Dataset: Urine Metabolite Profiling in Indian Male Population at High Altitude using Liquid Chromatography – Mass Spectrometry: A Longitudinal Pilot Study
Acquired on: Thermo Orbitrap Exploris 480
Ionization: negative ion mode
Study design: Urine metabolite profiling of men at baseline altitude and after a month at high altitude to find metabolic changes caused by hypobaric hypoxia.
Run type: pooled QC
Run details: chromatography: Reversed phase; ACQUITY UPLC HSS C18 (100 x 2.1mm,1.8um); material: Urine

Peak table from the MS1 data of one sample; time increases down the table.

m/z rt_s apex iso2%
201.8014 581 1.1e7 -
116.9284 581 6.4e6 -
157.8622 581 3.0e6 -
115.9206 582 5.2e6 -
199.0970 582 3.3e6 -
154.8684 582 2.9e6 -
136.8914 584 1.7e7 -
404.0553 584 5.8e6 -
155.8653 585 1.6e7 -
132.9000 585 3.0e6 -
128.0350 586 1.1e7 -
201.8014 586 1.1e7 -
187.0971 586 7.6e6 -
116.9284 586 7.1e6 -
154.8684 586 2.8e6 -
168.9889 588 1.2e7 -
135.8945 588 9.5e6 -
132.9000 589 4.4e6 -
100.9335 590 1.7e7 -
115.9206 590 7.5e6 -
137.8915 590 4.0e6 -
135.8945 593 1.9e7 33
429.1937 593 1.6e7 -
132.9000 593 7.6e6 -
365.2453 593 3.9e6 -
204.9807 593 2.6e6 -
167.8363 594 2.5e6 -
144.9231 595 4.5e6 -
153.8684 596 1.6e7 -
212.9786 598 6.2e6 -
406.0523 598 4.7e6 34
154.8684 598 2.5e6 -
155.8653 599 1.5e7 -
168.9889 599 1.4e7 -
101.9337 599 3.2e6 -
116.9284 600 8.2e6 -
404.0553 601 5.0e6 -
396.2168 601 4.9e6 -
155.8653 603 1.4e7 -
201.8014 603 6.2e6 -
168.9889 604 1.7e7 -
137.8915 604 4.1e6 -
355.1571 605 5.8e6 -
374.1310 605 3.0e6 30
115.9206 608 1.5e7 -
116.9284 608 8.0e6 -
119.0348 608 5.7e6 -
132.9233 609 2.9e6 -
172.8420 609 2.6e6 -
404.0553 610 3.5e6 96
101.9337 612 3.7e6 -
144.9231 614 6.3e6 -
132.9233 614 2.9e6 -
101.9337 615 3.5e6 -
212.9786 616 7.2e6 -
135.8945 617 1.5e7 33
193.8150 618 3.2e6 -
457.2250 619 1.1e7 3
132.9000 619 7.8e6 -
393.2766 619 5.8e6 36
187.0066 619 4.9e6 6
128.0351 619 4.3e6 -
204.9806 619 3.4e6 -
169.8331 619 2.9e6 -
167.8363 619 2.7e6 -
201.8015 620 6.0e6 -
212.9786 622 7.0e6 -
116.9284 622 6.1e6 -
119.0348 623 3.6e6 -
137.8915 624 3.3e6 -
155.8653 625 1.1e7 -
153.8683 629 1.7e7 -
128.0351 629 4.0e6 -
168.9889 630 1.4e7 -
135.8945 630 8.7e6 -
402.1623 631 3.2e6 32
383.1884 631 3.1e6 -
196.9956 631 2.5e6 -
119.0348 632 3.4e6 -
101.9337 633 4.6e6 -
168.9889 635 1.4e7 -
196.9956 635 5.2e6 -
115.9206 637 1.6e7 -
132.9233 637 3.6e6 -
179.0539 639 2.8e6 -
132.9233 641 3.1e6 -
179.0538 642 2.7e6 -
119.0348 645 3.2e6 -
136.8915 647 1.7e7 -
115.9206 647 1.6e7 -
168.9889 651 1.1e7 -
128.0351 651 3.5e6 -
135.8945 653 5.6e6 -
144.9232 655 8.2e6 -
115.9206 656 1.8e7 -
136.8915 656 1.5e7 -
119.0349 656 3.1e6 -
132.9000 656 2.7e6 -
112.9855 658 3.1e6 -
144.9232 659 8.0e6 -
